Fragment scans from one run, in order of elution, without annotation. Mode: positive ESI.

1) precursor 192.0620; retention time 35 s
m/z  intensity
151.035  46
146.030  168
128.019  999
123.014  14
118.035  45
110.009  112
105.003  74
100.024  156
86.993  38
82.014  38

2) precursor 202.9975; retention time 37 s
m/z  intensity
197.992  318
179.981  207
162.054  17
162.008  27
157.009  21
156.997  161
147.992  93
145.828  16
134.829  19
133.981  21
125.096  22
123.040  20
118.035  88
100.025  218
84.960  29
82.945  85
82.014  38
80.948  999

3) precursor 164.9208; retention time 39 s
m/z  intensity
164.921  999
142.052  10
142.036  8
124.042  17
123.041  5
119.086  7
119.036  125
118.035  47
101.025  276
100.025  109
83.015  27
82.945  20
82.014  15

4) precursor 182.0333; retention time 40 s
m/z  intensity
159.017  123
141.007  97
136.001  999
117.991  915
99.980  78
82.945  60
80.948  65
76.964  13

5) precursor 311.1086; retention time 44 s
m/z  intensity
268.084  32
262.999  46
245.067  999
244.989  182
227.057  900
202.042  11
196.958  12
179.026  769
178.948  14
161.016  532
160.985  17
143.004  33
142.973  14

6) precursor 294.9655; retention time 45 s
m/z  intensity
294.966  13
251.941  34
246.935  15
229.003  13
228.925  999
210.993  40
210.914  150
187.022  14
178.993  13
164.921  16
107.041  482
85.059  14
82.945  47
80.948  84

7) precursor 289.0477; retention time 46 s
m/z  intensity
289.048  658
260.966  61
246.022  39
243.014  58
241.017  999
228.925  28
227.101  146
226.095  216
225.089  132
225.004  62
223.007  975
222.970  70
212.936  41
209.091  386
208.085  608
207.078  360
206.072  51
204.995  33
204.958  76
194.925  63
161.060  418
160.054  24
145.047  27
143.050  694
142.043  46
125.039  29
109.037  58
107.041  370

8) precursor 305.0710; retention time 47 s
m/z  intensity
268.084  23
262.999  61
262.046  37
256.995  450
256.963  55
245.068  534
244.989  163
239.030  999
238.984  645
238.951  152
227.057  399
221.019  837
220.975  29
196.958  33
190.954  22
179.026  819
178.948  29
177.038  62
172.989  373
172.943  22
161.016  449
159.027  360
158.021  47
154.978  272
143.005  24
141.017  170
140.010  36
107.041  71

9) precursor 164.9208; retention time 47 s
m/z  intensity
164.921  978
155.022  33
147.081  32
142.044  29
137.096  21
137.012  60
123.080  30
123.041  55
122.043  38
120.022  109
119.086  34
119.036  29
119.025  61
118.035  18
114.020  19
113.022  22
112.039  37
111.017  25
101.025  96
100.024  48
98.028  57
95.049  19
89.023  103
87.055  963
85.059  999
81.017  831
80.948  82
79.022  863

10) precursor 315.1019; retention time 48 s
m/z  intensity
272.078  35
266.994  15
249.062  975
248.983  55
248.066  20
247.065  314
246.986  47
237.086  155
231.050  999
230.987  17
230.056  13
229.054  206
189.055  128
183.020  536
182.024  24
181.023  363
179.026  20
171.045  475
165.009  440
163.013  213
161.060  24
161.015  15
153.034  22
146.998  21
145.002  17
143.050  45
137.012  25
107.041  32

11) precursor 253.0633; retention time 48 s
m/z  intensity
253.063  15
210.038  31
205.033  120
187.022  999
169.012  234
120.981  31
102.970  92
84.960  485

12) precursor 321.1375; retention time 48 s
m/z  intensity
255.096  27
241.040  20
237.086  711
194.061  22
189.055  242
174.999  21
171.045  999
161.060  65
156.989  36
153.034  53
143.050  93
85.059  16

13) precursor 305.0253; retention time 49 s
m/z  intensity
305.026  50
280.010  21
262.999  40
262.001  36
256.995  676
256.964  23
245.068  167
244.988  108
240.981  23
239.029  311
238.984  999
238.951  94
227.057  126
221.019  241
220.974  44
190.953  37
179.026  201
177.038  79
172.989  99
172.943  36
161.016  122
159.027  529
158.021  86
154.978  78
141.017  255
140.010  43
139.004  19
107.041  88

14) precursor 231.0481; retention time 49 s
m/z  intensity
231.049  163
212.069  50
199.108  97
194.060  28
189.055  229
188.023  31
187.108  18
183.018  197
171.045  932
165.045  559
165.007  999
161.060  136
155.023  127
153.034  36
146.996  51
143.050  232
137.012  242
119.001  21
107.041  10
85.060  10

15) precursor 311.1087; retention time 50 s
m/z  intensity
268.083  46
268.004  17
262.999  262
245.068  999
244.989  787
244.904  28
237.112  30
231.086  50
227.057  754
227.008  17
226.978  17
226.947  10
226.891  11
209.118  48
196.958  45
179.026  678
178.947  59
161.016  396
160.985  13
143.004  23
107.041  22
89.060  12
85.059  29

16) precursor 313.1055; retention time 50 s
m/z  intensity
313.109  13
282.843  12
270.081  32
270.002  16
264.996  156
263.000  31
247.065  999
246.986  406
245.068  80
244.988  90
229.054  756
228.975  15
227.058  70
198.956  21
196.958  13
181.023  649
180.945  15
180.833  12
179.026  101
167.070  14
163.013  347
162.982  16
161.016  67
145.003  20
107.041  22
85.059  59
81.070  11

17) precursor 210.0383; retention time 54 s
m/z  intensity
210.038  29
205.033  133
192.101  36
192.066  23
187.022  999
175.096  21
169.012  181
164.107  14
159.027  17
151.039  15
150.091  82
146.030  47
138.992  15
125.986  12
121.089  54
120.981  88
102.970  175
87.044  40
84.960  958

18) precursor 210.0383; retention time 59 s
m/z  intensity
210.038  34
205.033  147
193.108  22
192.101  87
192.066  42
187.022  999
175.097  19
169.011  187
164.108  29
164.071  16
159.027  11
151.039  48
150.092  24
150.055  16
146.030  46
141.016  11
139.087  22
136.112  12
136.076  14
120.981  99
102.970  220
87.044  64
86.956  20
84.960  871

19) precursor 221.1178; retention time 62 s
m/z  intensity
221.116  899
203.106  311
197.992  280
193.123  93
192.950  46
179.981  225
179.107  637
175.112  365
175.075  49
165.055  754
161.096  999
161.060  57
159.066  443
157.102  49
151.076  49
147.117  55
147.081  58
137.060  187
133.101  98
119.086  76
119.034  157
118.035  46
117.055  68
107.086  45
105.070  77
101.023  104
100.025  112
99.044  47

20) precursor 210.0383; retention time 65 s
m/z  intensity
210.038  49
205.033  146
192.139  16
192.101  62
192.065  19
187.022  939
182.082  14
175.096  36
169.012  164
164.107  35
164.070  21
164.040  16
151.039  33
150.091  25
146.030  27
145.992  14
141.016  16
138.991  18
136.075  21
124.076  15
120.981  88
102.970  170
89.060  14
87.044  58
86.964  15
86.956  34
85.964  13
84.960  999

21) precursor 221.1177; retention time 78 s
m/z  intensity
221.115  747
203.106  249
203.069  42
193.123  85
179.107  595
175.112  296
175.076  47
165.055  674
163.076  37
161.132  41
161.096  999
161.060  42
157.102  37
151.076  32
147.118  60
147.081  41
137.096  38
137.060  170
135.081  32
133.102  119
133.066  35
123.080  31
123.044  38
121.065  35
119.086  61
105.070  65
95.086  40
90.977  58

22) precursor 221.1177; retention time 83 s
m/z  intensity
221.116  770
203.106  267
193.122  61
179.107  555
175.112  286
175.075  43
165.055  682
163.076  42
161.133  31
161.096  999
161.060  49
157.102  34
147.117  49
147.081  56
137.096  31
137.060  205
135.081  30
133.101  105
133.065  52
123.081  41
121.065  35
119.086  67
107.086  37
105.070  54
95.086  36
91.054  39
90.977  33
79.054  31

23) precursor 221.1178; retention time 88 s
m/z  intensity
221.116  789
203.144  29
203.107  290
203.070  37
193.159  28
193.122  68
179.107  599
175.112  276
175.075  36
165.055  756
163.075  28
161.133  65
161.096  999
161.060  38
159.118  29
157.102  27
151.076  30
147.117  36
147.081  58
137.097  29
137.060  173
133.102  92
133.065  45
119.086  55
109.065  31
107.086  48
105.070  70
90.977  48

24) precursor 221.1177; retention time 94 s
m/z  intensity
221.116  847
203.106  307
203.069  30
193.123  98
179.107  662
175.147  38
175.112  291
175.075  48
165.055  762
161.096  999
161.060  49
151.112  34
147.117  53
147.081  50
137.060  200
133.101  119
131.086  46
123.081  46
121.101  34
121.065  43
119.086  60
109.065  30
105.070  84
95.086  32
95.049  34
93.070  32
91.054  45
90.977  58

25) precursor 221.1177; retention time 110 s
m/z  intensity
221.114  784
203.106  325
193.123  72
179.107  651
175.112  320
175.087  411
165.055  759
163.076  36
161.133  41
161.096  999
161.060  42
158.060  139
157.102  39
157.076  54
151.076  38
147.117  36
147.081  54
137.060  179
135.081  43
133.101  54
133.065  50
131.086  38
130.065  73
119.086  72
105.070  85
91.055  37
90.977  58
81.070  38

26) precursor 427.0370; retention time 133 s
m/z  intensity
427.037  999
300.132  37
299.125  87
285.108  25
283.130  45
271.130  289
269.114  548
253.119  27
241.118  36
239.103  20
223.072  44
212.056  47
198.077  19
197.056  34
168.065  18

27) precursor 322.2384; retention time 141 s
m/z  intensity
322.242  681
304.193  625
304.125  999
304.089  552
252.806  514
249.087  632
168.998  479
163.991  476

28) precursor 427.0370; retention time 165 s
m/z  intensity
427.037  999
409.116  19
345.097  15
300.132  23
299.125  90
285.109  42
283.130  36
271.129  250
271.099  22
269.114  509
257.078  33
253.120  41
251.104  32
244.083  18
241.120  29
239.104  19
237.089  15
229.086  16
226.071  18
225.088  26
223.108  20
223.072  37
213.088  15
212.056  42
209.093  24
197.056  40
192.088  17
138.055  15

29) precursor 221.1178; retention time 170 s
m/z  intensity
221.115  796
203.106  247
203.070  46
193.123  69
193.086  37
179.107  509
175.112  320
175.076  76
165.055  699
161.133  56
161.096  999
161.060  66
159.117  32
159.081  35
147.117  57
147.081  61
137.060  189
133.101  121
133.065  59
131.086  34
121.065  36
119.086  60
109.065  35
107.086  36
105.070  82
91.054  33
90.977  32
81.070  35

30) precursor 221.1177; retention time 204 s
m/z  intensity
221.115  806
203.105  264
203.071  69
193.122  65
193.085  40
179.107  555
176.107  45
175.112  338
175.089  37
175.076  95
165.055  713
161.096  999
161.060  65
157.102  39
151.076  40
147.117  52
147.081  90
137.096  64
137.060  177
133.102  118
133.065  61
121.065  69
119.086  77
109.065  43
107.086  44
105.070  92
91.054  52
83.049  33

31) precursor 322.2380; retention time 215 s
m/z  intensity
322.238  999
304.116  236
291.155  133
272.201  129
220.097  203
123.081  156
121.102  139

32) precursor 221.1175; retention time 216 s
m/z  intensity
221.115  688
203.106  237
203.069  51
193.123  56
179.107  510
175.124  41
175.112  321
175.076  86
165.055  578
161.096  999
161.060  43
157.102  42
147.117  58
147.081  64
147.044  42
137.096  43
137.060  135
135.081  42
133.101  117
133.066  41
131.085  32
124.076  35
121.065  49
119.086  78
105.070  76
95.049  39
91.054  59
81.070  33

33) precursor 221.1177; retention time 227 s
m/z  intensity
221.115  617
203.106  276
193.123  59
193.098  60
179.107  441
176.108  46
175.112  285
175.076  62
165.055  629
163.076  34
161.133  32
161.096  999
161.060  38
157.102  42
147.117  62
147.081  83
137.097  42
137.060  151
133.101  108
133.065  50
124.076  96
123.081  42
121.065  46
119.086  59
105.070  79
98.060  34
95.049  32
91.055  52

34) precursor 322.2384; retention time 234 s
m/z  intensity
322.239  999
304.158  54
304.120  72
294.094  27
283.335  35
276.125  40
201.091  30
199.030  33
163.076  31
143.086  33
93.070  23
89.080  28

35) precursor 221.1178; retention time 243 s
m/z  intensity
221.116  803
204.103  51
203.106  269
193.123  67
179.107  522
176.108  61
175.112  348
175.076  58
165.055  631
163.076  43
162.092  51
161.096  999
161.060  79
157.102  42
151.075  69
147.081  62
137.096  48
137.060  124
133.101  123
133.065  53
124.076  45
119.086  68
105.070  82
105.034  52
95.049  42
91.055  43
90.977  44
83.049  42

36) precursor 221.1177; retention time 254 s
m/z  intensity
221.116  724
203.142  35
203.106  289
193.123  78
179.107  486
176.108  61
175.112  390
175.076  79
165.055  576
161.133  45
161.096  999
161.060  41
157.102  59
149.097  35
147.117  79
147.081  92
137.097  46
137.060  173
133.101  100
133.065  52
121.102  38
119.086  75
109.065  59
105.070  76
95.049  40
93.070  40
91.055  35
79.055  42

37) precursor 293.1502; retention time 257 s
m/z  intensity
293.148  711
276.123  100
275.138  415
275.096  99
264.124  999
261.124  90
258.114  181
257.131  214
248.129  130
237.112  107
233.118  110
220.134  981
219.102  112
218.118  144
202.123  576
201.128  101
201.092  92
189.092  108
187.112  145
159.117  118
159.081  123
152.071  218
138.092  89
124.076  146
119.086  93
110.060  83
107.086  83
105.070  130

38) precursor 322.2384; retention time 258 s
m/z  intensity
322.239  999
305.113  197
304.156  305
304.120  356
290.107  195
276.163  213
189.090  159
163.011  172
148.046  183
135.081  217
124.112  299
123.080  172
108.889  168
107.086  198
83.086  182

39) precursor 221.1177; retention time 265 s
m/z  intensity
221.116  734
203.107  371
203.069  58
193.123  68
179.107  565
176.108  38
175.112  349
175.076  116
165.055  596
161.133  58
161.096  999
161.060  70
159.117  54
157.102  41
151.076  38
147.117  87
147.081  64
137.097  50
137.060  199
133.102  108
133.065  36
121.101  40
121.065  38
119.086  114
109.065  46
105.070  114
93.070  39
91.055  45

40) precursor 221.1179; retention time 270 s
m/z  intensity
221.116  719
203.106  288
203.071  83
193.122  104
179.107  496
176.108  73
175.112  377
175.075  106
165.055  603
163.075  55
161.133  47
161.097  999
161.060  47
157.102  75
147.117  65
147.081  99
137.060  155
135.081  43
133.101  180
133.065  59
121.065  43
119.086  101
109.065  59
105.070  90
97.065  93
95.086  52
91.054  52
83.049  41

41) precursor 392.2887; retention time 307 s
m/z  intensity
351.145  12
168.038  65
167.034  105
150.027  465
149.024  999
133.086  30
121.029  12
89.060  60

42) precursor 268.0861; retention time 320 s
m/z  intensity
268.086  70
263.081  531
251.128  52
250.181  82
250.145  71
250.108  36
245.070  999
245.045  48
236.130  26
227.059  402
222.149  38
222.118  25
209.050  45
208.098  32
189.044  70
177.091  53
171.033  53
138.862  26
111.080  27
107.085  32
87.045  27
84.081  29

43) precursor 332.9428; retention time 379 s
m/z  intensity
332.943  43
315.160  143
315.126  42
301.900  999
297.148  56
287.165  42
269.155  73
259.316  25
259.132  51
255.138  38
227.143  40
222.981  133
220.984  131
199.111  35
195.118  28
187.112  33
185.132  37
185.097  36
175.113  24
171.116  25
169.102  25
159.118  28
143.086  27
119.086  23
83.049  22

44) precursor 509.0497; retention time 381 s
m/z  intensity
491.323  179
473.312  59
435.329  29
318.984  30
300.973  25
276.973  999
207.102  38
201.945  24
153.903  30
151.076  124
150.068  359
139.022  43
135.044  49
111.100  36
110.096  128
107.050  36
97.011  59

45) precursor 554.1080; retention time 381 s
m/z  intensity
339.375  52
300.974  59
297.847  43
276.973  999
276.945  84
228.160  126
207.103  48
151.075  156
150.068  279
117.080  39
83.010  43

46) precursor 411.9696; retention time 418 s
m/z  intensity
411.967  105
333.956  566
332.952  123
331.153  23
313.181  24
202.925  56
194.944  46
189.913  424
188.910  999
182.030  155
181.027  183
163.017  28
153.936  77
152.933  193
128.042  31
127.039  26
117.964  20
114.063  54
113.060  64
108.961  39
105.018  33
104.956  28
80.025  29
80.021  24
79.021  114
78.941  197

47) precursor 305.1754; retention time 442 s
m/z  intensity
287.165  999
263.164  657
259.170  355
247.133  253
245.154  512
241.160  176
229.122  287
227.144  236
219.139  205
203.107  174
201.128  366
187.112  264
173.097  814
171.118  224
161.096  210
159.117  284
153.091  233
151.076  294
137.060  567
133.102  242
125.096  199
119.086  190
109.065  871
107.086  329
105.070  177
93.070  227
91.054  181
83.086  305

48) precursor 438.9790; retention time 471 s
m/z  intensity
327.005  66
325.007  31
283.015  15
196.977  13
188.996  16
186.999  49
183.138  14
182.961  132
180.964  66
159.003  14
148.974  85
146.985  516
144.988  999
133.102  13
115.013  11
114.979  10
113.060  252
113.016  27
112.983  19
112.008  24
110.019  36
109.011  73
101.888  11
101.016  32
98.958  50
96.961  35
95.049  11
85.011  41

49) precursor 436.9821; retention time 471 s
m/z  intensity
325.008  56
281.017  18
194.981  15
186.998  44
180.965  126
159.003  15
149.024  13
146.977  94
144.988  999
139.006  10
113.060  160
113.015  34
112.982  11
110.019  29
109.011  44
101.015  28
96.961  62
85.011  14

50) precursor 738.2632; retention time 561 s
m/z  intensity
738.264  459
702.288  49
610.351  54
576.391  270
574.375  999
549.491  18
426.249  18
424.231  17
387.225  16
346.186  16
320.172  35
264.144  36
190.108  33
145.101  14
143.086  20
132.102  32
131.086  29
129.070  24
119.086  23
117.070  31
107.086  18
105.070  39
104.107  43
95.086  32
93.070  50
91.054  88
81.070  23
79.054  48

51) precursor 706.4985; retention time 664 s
m/z  intensity
663.455  318
607.392  490
580.361  63
551.329  470
496.362  32
495.267  999
478.354  21
474.380  43
468.334  36
467.320  16
454.222  64
453.219  33
446.348  53
439.204  567
383.141  304
328.082  79
327.079  222
236.150  138
184.071  110
162.110  25
144.099  63
115.085  16
104.105  31
100.117  18
100.110  74
95.083  32
93.068  19
85.099  25

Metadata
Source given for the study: environmental samples
Mass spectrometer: Q Exactive
Preparation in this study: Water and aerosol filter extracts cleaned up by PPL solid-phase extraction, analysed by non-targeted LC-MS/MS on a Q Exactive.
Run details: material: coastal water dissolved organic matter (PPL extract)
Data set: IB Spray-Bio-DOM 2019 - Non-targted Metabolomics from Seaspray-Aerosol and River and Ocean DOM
